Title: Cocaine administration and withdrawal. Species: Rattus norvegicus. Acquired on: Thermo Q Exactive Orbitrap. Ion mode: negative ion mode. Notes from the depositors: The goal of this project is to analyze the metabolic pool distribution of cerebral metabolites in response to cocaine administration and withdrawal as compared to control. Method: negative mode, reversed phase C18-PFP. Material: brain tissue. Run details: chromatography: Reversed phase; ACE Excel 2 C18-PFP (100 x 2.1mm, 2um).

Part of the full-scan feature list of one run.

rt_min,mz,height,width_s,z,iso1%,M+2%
3.01,528.3,9.9e4,2,1,29,8
3.01,350.1,6.7e4,2,1,20,9
3.02,471.2,7.4e4,2,1,25,-
3.07,265.1,5.2e5,2,1,14,6
3.07,530.9,1.1e5,2,1,31,12
3.08,293.1,1.1e5,2,1,18,8
3.11,226.1,1.1e5,2,1,22,-
3.12,242.0,9.1e5,2,1,15,-
3.12,244.0,8.6e5,2,1,10,1
3.12,486.8,3.0e5,2,1,20,-
3.12,484.7,1.7e5,2,1,44,-
3.12,488.7,1.5e5,2,1,20,9
3.12,509.0,6.4e4,3,1,31,-
3.12,752.0,5.5e4,2,1,30,-
3.14,528.2,2.0e5,2,1,27,6
3.26,409.3,5.3e4,2,1,22,12
3.27,337.1,1.3e5,2,1,27,3
3.46,895.1,2.1e5,3,1,28,-
3.49,329.2,5.3e4,2,1,24,-
3.51,801.8,5.4e4,4,1,32,7
3.60,451.4,1.6e5,2,1,30,6
3.60,513.1,1.1e5,2,1,32,9
3.68,915.7,7.9e4,3,1,44,-
3.79,973.9,1.1e5,4,1,42,7
3.80,969.3,1.3e5,3,1,35,6
3.83,457.2,1.2e5,2,1,25,10
3.85,988.3,1.1e5,5,1,20,-
3.86,987.9,1.7e5,3,1,19,-
3.86,998.8,5.8e4,4,1,38,-
3.97,980.8,1.1e5,3,1,52,8
4.07,158.2,2.6e6,2,1,9,1
4.07,157.3,4.4e5,2,-,-,-
4.07,355.1,7.6e4,2,1,24,6
4.07,156.3,6.5e4,3,-,-,-
4.11,487.3,1.1e6,2,1,26,4
4.11,243.3,3.2e5,2,1,2,-
4.11,509.3,1.3e5,3,1,29,9
4.11,975.4,1.2e5,2,1,49,18
4.11,997.5,7.9e4,2,1,51,20
4.13,283.2,1.5e5,2,1,18,3
4.18,393.2,4.6e5,2,1,22,8
4.18,196.2,7.7e4,2,1,10,-
4.18,444.3,6.9e4,2,1,27,-
4.18,415.2,6.3e4,2,1,23,13
4.26,395.2,1.1e5,2,1,20,9
4.40,285.2,3.2e5,2,1,18,3
4.46,471.3,7.9e4,2,1,22,-
4.46,309.2,6.2e4,2,1,23,-
4.52,471.3,1.4e5,2,1,28,5
4.54,333.2,1.9e5,2,1,26,4
4.62,239.2,6.1e4,2,1,17,-
4.66,293.1,5.0e5,2,1,19,4
4.67,311.2,7.0e5,2,1,19,3
4.67,333.2,6.8e4,2,1,19,-
4.67,155.2,6.6e4,2,-,-,-
4.68,243.1,2.1e5,2,1,16,2
4.69,305.1,5.4e4,2,1,25,4
4.71,335.2,5.7e4,2,1,21,-
4.73,377.2,1.3e5,2,1,23,11
4.81,379.9,1.1e5,2,1,27,-
4.81,382.0,5.9e4,2,1,26,26
4.82,422.3,8.8e4,2,1,30,9
4.87,313.3,4.7e5,2,1,18,3
4.87,541.3,2.9e5,2,1,22,10
4.87,156.2,5.6e4,2,-,-,-
4.87,277.2,5.5e4,2,1,21,6
4.89,361.3,7.3e4,2,1,28,-
4.89,397.3,6.1e4,2,1,24,-
4.90,190.2,6.5e6,2,1,11,1
4.90,188.4,2.1e5,2,-,-,-
4.91,189.4,1.7e6,2,-,-,-
4.91,241.2,5.5e5,3,1,19,3
4.93,297.2,6.7e4,2,1,20,-
4.94,422.3,6.9e4,2,1,29,10
4.99,514.3,7.8e4,2,1,30,14
5.00,445.0,6.7e4,3,1,22,-
5.00,401.3,6.1e4,2,1,22,17
5.01,379.3,4.8e6,2,1,21,7
5.01,758.9,5.4e5,2,1,29,18
5.01,781.4,3.0e5,2,1,38,17
5.01,241.2,2.1e5,2,1,20,-
5.01,243.2,1.3e5,2,1,16,-
5.01,407.4,7.8e5,2,1,27,5
5.01,809.4,6.8e4,3,1,53,-
5.02,491.1,8.3e4,2,1,21,-
5.03,223.2,7.6e4,2,1,19,-
5.03,279.1,5.5e4,2,1,19,-
5.05,243.2,9.2e5,2,1,14,2
5.07,221.2,1.8e6,2,1,15,-
5.07,269.2,2.2e5,3,1,23,-
5.08,277.1,5.2e5,2,1,18,3
5.08,255.2,1.4e5,2,1,24,-
5.08,197.2,1.4e5,2,1,15,-
5.10,249.1,2.5e5,2,1,17,5
5.12,271.3,4.6e5,3,1,16,3
5.13,659.3,1.8e5,2,1,34,-
5.13,241.2,1.3e5,2,1,20,-
5.13,681.3,8.2e4,2,1,30,-
5.13,317.2,2.4e5,2,1,21,-
5.13,112.0,2.0e5,270,1,6,-
5.14,635.3,7.4e5,2,1,28,6
5.14,295.2,2.0e5,3,1,21,-
5.15,657.3,2.1e5,2,1,29,-
5.15,319.3,5.5e4,2,1,26,-
5.16,223.2,2.6e6,2,1,14,-
5.16,391.3,1.5e5,2,1,36,11
5.17,247.1,1.4e7,1,1,16,2
5.17,363.2,1.3e6,2,1,21,7
5.17,211.2,2.8e5,2,1,20,-
5.17,428.8,8.2e4,2,1,22,-
5.17,199.2,1.4e6,1,1,12,3
5.17,494.5,1.5e5,1,-,-,-
5.18,661.3,7.2e5,2,1,30,7
5.18,297.3,6.7e5,2,1,19,-
5.18,683.3,1.9e5,2,1,31,13
5.18,330.3,1.3e5,2,-,-,-
5.18,285.3,8.1e4,2,-,-,-
5.19,445.2,6.2e4,2,-,-,-
5.20,397.2,9.1e4,3,-,-,-
5.21,872.6,6.0e4,2,-,-,-
5.22,261.3,7.4e4,2,1,29,-
5.22,265.2,7.0e4,2,1,20,-
5.22,339.4,5.5e4,6,-,-,-
5.22,356.0,5.4e4,6,-,-,-
5.22,225.2,1.0e7,2,1,14,2
5.22,270.9,1.1e5,2,-,-,-
5.22,286.2,1.1e5,2,1,19,-
5.22,450.8,1.0e5,2,1,26,-
5.23,297.3,8.1e5,2,-,-,-
5.23,663.3,6.7e4,2,-,-,-
5.24,249.2,2.5e7,2,1,14,2
5.24,499.1,1.1e6,2,1,49,12
5.24,498.4,8.2e5,2,-,-,-
5.24,475.0,3.7e5,2,1,20,-
5.24,439.0,2.4e5,1,1,25,4
5.24,463.9,1.8e5,1,1,20,-
5.24,273.2,1.7e5,2,1,16,-
5.24,474.3,1.5e5,2,-,-,-
5.24,605.0,1.3e5,2,1,54,-
5.24,441.3,8.4e4,3,1,15,-
5.24,399.9,8.1e4,5,1,36,-
5.24,581.0,7.7e4,2,1,40,-
5.24,295.8,6.8e4,2,-,-,-
5.24,476.6,6.3e4,3,-,-,-
5.24,426.3,5.9e4,2,-,-,-
5.24,213.2,2.6e7,2,1,13,2
5.24,299.2,2.9e6,2,1,18,3
5.24,462.6,3.4e5,3,-,-,-
5.24,354.9,2.3e5,5,-,-,-
5.24,873.2,2.2e5,7,-,-,-
5.24,237.2,1.5e5,3,1,24,-
5.24,258.9,1.2e5,2,-,-,-
5.24,569.2,9.2e4,2,-,-,-
5.24,357.1,6.1e4,3,-,-,-
5.25,281.3,7.9e5,6,1,21,-
5.25,591.3,1.3e5,2,1,43,-
5.25,861.2,9.0e4,9,-,-,-
5.26,233.2,7.2e4,2,1,21,-
5.26,293.2,6.3e4,1,-,-,-
5.26,398.8,4.1e5,5,-,-,-
5.27,275.2,8.5e6,1,1,19,-
5.27,874.3,1.1e5,10,1,85,-
5.27,848.3,9.3e4,4,-,-,-
5.27,312.1,9.0e4,4,-,-,-
5.27,320.8,7.1e4,1,-,-,-
5.28,311.2,6.2e5,2,1,19,-
5.28,398.3,1.5e5,3,-,-,-
5.28,263.2,1.2e5,3,-,-,-
5.28,888.2,7.2e4,4,-,-,-
5.28,251.2,8.4e6,2,1,18,-
5.28,239.2,3.4e6,2,1,18,2
5.28,542.2,1.4e5,1,1,41,-
5.28,287.3,1.1e5,2,1,26,-
5.28,860.8,7.6e4,5,-,-,-
5.28,876.3,7.5e4,8,1,53,-
5.28,269.3,5.6e4,2,-,-,-
5.28,285.1,5.5e4,2,-,-,-
5.29,617.3,1.4e6,1,1,32,-
5.29,291.3,1.8e5,2,-,-,-
5.29,518.3,1.7e5,1,1,35,-
5.29,502.9,9.7e4,3,-,-,-
5.29,490.9,7.2e4,2,-,-,-
5.29,928.8,5.7e4,1,1,39,-
5.29,862.2,5.5e4,6,-,-,-
5.29,254.4,8.5e6,1,1,14,-
5.29,593.3,1.8e6,1,1,30,-
5.29,887.2,1.2e5,6,-,-,-
5.29,889.2,5.6e4,5,-,-,-
5.30,227.2,2.3e7,1,1,16,2
5.30,482.1,4.4e5,2,1,30,-
5.30,494.2,3.3e5,1,1,25,-
5.30,478.8,3.2e5,1,-,-,-
5.30,273.0,2.5e5,1,1,27,-
5.30,646.6,2.3e5,3,-,-,-
5.31,578.8,3.3e6,2,1,34,15
5.31,504.8,1.3e6,2,-,-,-
5.31,528.8,4.7e5,3,-,-,-
5.31,346.6,4.6e5,2,-,-,-
5.31,529.5,2.8e5,3,-,-,-
5.31,503.9,2.0e5,1,-,-,-
5.31,552.8,1.9e5,2,-,-,-
5.31,531.2,1.1e5,1,-,-,-
5.31,893.3,8.8e4,2,-,-,-
5.31,682.1,7.6e4,2,-,-,-
5.31,289.5,7.3e4,1,-,-,-
5.31,301.2,6.7e7,2,1,20,3
5.31,277.3,3.4e7,2,1,20,2
5.31,602.8,9.2e6,1,-,-,-
5.31,569.3,1.2e6,2,1,30,9
5.31,602.0,9.7e5,2,-,-,-
5.31,555.9,9.0e5,2,1,33,2
5.31,604.9,8.0e5,2,1,21,4
5.31,554.1,6.6e5,3,-,-,-
5.31,660.3,5.6e5,2,1,30,-
5.31,322.8,3.7e5,2,-,-,-
5.31,632.9,1.4e5,2,-,-,-
5.31,633.4,8.3e4,2,-,-,-
5.31,295.3,7.4e4,2,-,-,-
5.31,322.2,6.4e4,3,-,-,-
5.32,555.1,1.5e6,2,-,-,-
5.32,265.3,4.6e5,3,-,-,-
5.32,553.5,3.4e5,2,-,-,-
5.32,636.4,1.6e5,2,-,-,-
5.32,873.5,1.3e5,6,-,-,-
5.32,384.9,1.0e5,2,-,-,-
5.32,875.6,6.8e4,4,-,-,-
5.33,530.3,1.3e6,3,-,-,-
5.33,531.9,9.6e5,1,-,-,-
5.33,298.3,2.6e5,2,-,-,-
5.33,481.0,2.2e5,4,-,-,-
5.33,365.5,9.7e4,3,-,-,-
5.33,493.1,9.4e4,4,-,-,-
5.33,253.2,1.4e8,2,1,16,2
5.33,506.9,3.2e7,2,1,27,5
5.33,505.8,3.4e6,2,-,-,-
5.33,325.2,1.6e6,2,1,13,-
5.33,324.4,3.0e5,3,-,-,-
5.33,300.0,2.5e5,2,-,-,-
5.33,293.3,1.6e5,2,-,-,-
5.33,612.4,1.3e5,3,-,-,-
5.33,902.7,6.2e4,3,-,-,-
5.34,619.3,3.7e6,2,1,32,-
5.34,494.8,1.1e6,2,1,37,-
5.34,684.3,1.2e5,3,-,-,-
5.34,585.1,7.6e4,2,-,-,-
5.34,520.2,4.2e5,3,-,-,-
5.34,547.4,7.0e4,1,-,-,-
5.34,271.3,6.2e4,1,-,-,-
5.35,595.3,4.2e6,2,1,34,-
5.35,518.9,5.9e4,3,-,-,-
5.36,241.3,1.1e7,2,1,15,2
5.36,315.3,2.6e5,1,-,-,-
5.36,534.0,1.4e5,2,-,-,-
5.36,759.5,5.9e4,4,-,-,-
5.36,327.2,1.1e7,2,1,23,-
5.36,606.4,1.6e6,2,-,-,-
5.36,582.1,1.1e6,2,-,-,-
5.36,532.7,5.0e5,2,-,-,-
5.36,545.1,3.0e5,2,-,-,-
5.36,653.8,1.7e5,2,-,-,-
5.36,348.4,1.3e5,3,-,-,-
5.36,446.4,6.2e4,2,-,-,-
5.36,517.5,5.5e4,3,-,-,-
5.37,303.2,6.1e7,2,1,22,2
5.37,606.8,8.0e6,2,1,38,-
5.37,630.7,2.0e6,1,-,-,-
5.37,631.8,1.5e6,2,-,-,-
5.37,481.4,9.3e5,2,-,-,-
5.37,659.0,1.6e5,2,-,-,-
5.37,786.0,1.2e5,2,-,-,-
5.37,974.4,1.1e5,1,-,-,-
5.37,809.1,9.1e4,2,-,-,-
5.37,952.6,6.6e4,2,-,-,-
5.37,761.2,6.0e4,4,-,-,-
5.37,323.4,5.6e4,3,-,-,-
5.38,279.3,7.9e7,2,1,20,2
5.38,558.9,1.0e7,2,1,30,6
5.38,582.8,8.5e6,2,1,35,8
5.38,339.3,1.1e6,2,1,25,10
5.38,325.0,8.6e5,2,-,-,-
5.38,638.3,8.3e5,2,1,38,12
5.38,662.3,3.4e5,2,-,-,-
5.38,635.2,2.3e5,2,1,37,-
5.38,950.5,2.3e5,2,-,-,-
5.38,349.9,1.3e5,2,-,-,-
5.38,387.0,1.2e5,2,-,-,-
5.38,749.3,7.9e4,2,-,-,-
5.38,377.0,6.5e4,2,-,-,-
5.38,558.1,1.8e6,2,-,-,-
5.38,291.4,4.5e5,2,1,18,-
5.38,621.4,4.1e5,2,1,25,-
5.38,349.2,1.2e5,3,-,-,-
5.38,496.3,1.1e5,2,-,-,-
5.38,333.5,1.1e5,2,-,-,-
5.38,297.4,1.0e5,2,-,-,-
5.38,479.3,5.8e4,2,-,-,-
5.39,267.3,1.4e7,2,1,19,3
5.39,547.0,1.4e6,2,1,38,-
5.39,632.3,5.4e5,3,-,-,-
5.39,570.8,3.1e5,3,1,39,-
5.39,313.0,2.0e5,2,-,-,-
5.39,571.4,2.0e5,2,1,33,-
5.39,445.5,6.6e4,2,-,-,-
5.40,329.3,5.2e7,2,1,26,4
5.40,608.8,2.5e6,1,1,35,-
5.40,633.0,4.5e5,2,-,-,-
5.40,374.8,2.0e5,2,-,-,-
5.40,681.5,1.7e5,2,-,-,-
5.40,111.9,1.7e5,2,-,-,-
5.40,472.3,1.1e5,2,-,-,-
5.40,413.1,7.3e4,2,-,-,-
5.40,584.8,1.1e6,2,-,-,-
5.40,534.8,8.1e5,3,-,-,-
5.40,647.6,1.4e5,2,-,-,-
5.40,317.3,1.2e5,3,-,-,-
5.41,634.8,3.2e5,2,1,47,-
5.41,221.2,1.1e5,1,-,-,-
5.42,560.9,6.0e6,1,-,-,-
5.42,522.3,3.0e6,2,1,32,8
5.42,351.1,3.2e5,2,1,26,-
5.42,544.3,1.7e5,1,-,-,-
5.42,367.5,1.2e5,3,-,-,-
5.42,648.7,1.0e5,6,-,-,-
5.42,701.1,7.2e4,2,-,-,-
5.42,347.0,6.1e4,3,-,-,-
5.42,255.2,1.2e8,2,1,18,2
5.42,510.9,4.2e7,2,1,31,6
5.42,305.3,2.7e7,2,1,23,3
5.42,509.9,5.6e6,2,-,-,-
5.42,597.3,2.4e6,2,1,32,16
5.42,611.0,2.0e6,2,1,51,-
5.42,301.0,1.6e6,2,1,23,-
5.42,610.3,1.4e6,1,-,-,-
5.42,637.1,4.4e5,1,-,-,-
5.42,435.3,2.0e5,2,-,-,-
5.42,588.2,1.8e5,2,-,-,-
5.42,507.2,1.4e5,2,-,-,-
5.42,890.3,1.3e5,2,-,-,-
5.42,649.9,1.3e5,2,-,-,-
5.42,337.3,7.0e4,5,-,-,-
5.42,343.3,6.5e4,2,-,-,-
5.43,533.4,1.7e5,2,-,-,-
5.44,536.9,4.7e6,1,1,34,-
5.44,293.3,6.0e5,2,-,-,-
5.44,902.5,9.7e4,2,-,-,-
5.44,346.4,7.8e4,4,-,-,-
5.44,877.4,7.4e4,2,-,-,-
5.44,473.4,2.0e6,2,1,34,-
5.44,574.7,6.8e4,3,-,-,-
5.45,586.9,8.9e5,3,-,-,-
5.45,614.1,5.2e5,4,1,14,-
5.45,575.9,1.9e5,2,-,-,-
5.46,281.3,1.6e8,3,1,19,2
5.46,562.9,6.4e7,2,1,26,5
5.46,326.9,2.5e6,2,1,19,-
5.46,585.4,3.3e5,2,1,52,-
5.46,929.5,2.2e5,2,-,-,-
5.46,930.7,2.1e5,3,-,-,-
5.46,626.6,2.1e5,3,-,-,-
5.46,365.1,1.3e5,3,-,-,-
5.46,314.2,9.3e4,4,-,-,-
5.46,889.3,8.4e4,2,-,-,-
5.46,629.2,7.4e4,2,-,-,-
5.46,562.0,7.7e6,2,-,-,-
5.46,498.3,1.9e6,2,1,37,-
5.46,450.3,3.2e5,1,-,-,-
5.46,802.4,1.5e5,3,-,-,-
5.46,393.9,1.5e5,3,-,-,-
5.46,297.1,1.1e5,4,-,-,-
5.46,355.3,8.2e4,2,-,-,-
5.46,295.4,5.5e4,2,-,-,-
5.46,659.5,5.5e4,3,-,-,-
5.47,603.4,1.2e5,3,-,-,-
5.48,640.4,1.5e6,2,1,18,6
5.48,613.0,9.0e5,3,-,-,-
5.48,550.1,4.5e5,3,-,-,-
5.48,536.7,2.0e5,2,-,-,-
5.48,475.4,1.8e5,4,-,-,-
5.48,393.4,1.6e5,2,-,-,-
5.48,445.4,1.4e5,5,-,-,-
5.48,378.9,9.9e4,1,-,-,-
5.48,759.7,9.1e4,2,-,-,-
5.48,717.6,9.0e4,2,-,-,-
5.48,550.9,2.2e6,2,1,23,7
5.48,602.9,1.5e5,2,-,-,-
5.49,331.3,1.1e7,2,1,26,4
5.49,248.2,2.2e5,2,1,24,-
5.49,662.8,2.1e5,2,1,42,-
5.49,648.7,1.7e5,8,1,30,-
5.50,874.3,2.2e5,7,-,-,-
5.50,302.5,1.3e5,2,-,-,-
5.50,620.8,7.2e4,2,-,-,-
5.50,301.3,6.5e4,2,-,-,-
5.50,848.3,9.9e4,6,1,62,-
5.51,450.3,1.7e6,2,1,18,4
5.51,205.2,8.2e5,2,1,14,2
5.51,319.3,5.3e5,2,1,22,-
5.51,253.3,9.4e4,5,-,-,-
5.51,889.2,7.4e4,5,-,-,-
5.51,269.3,2.2e7,3,1,18,2
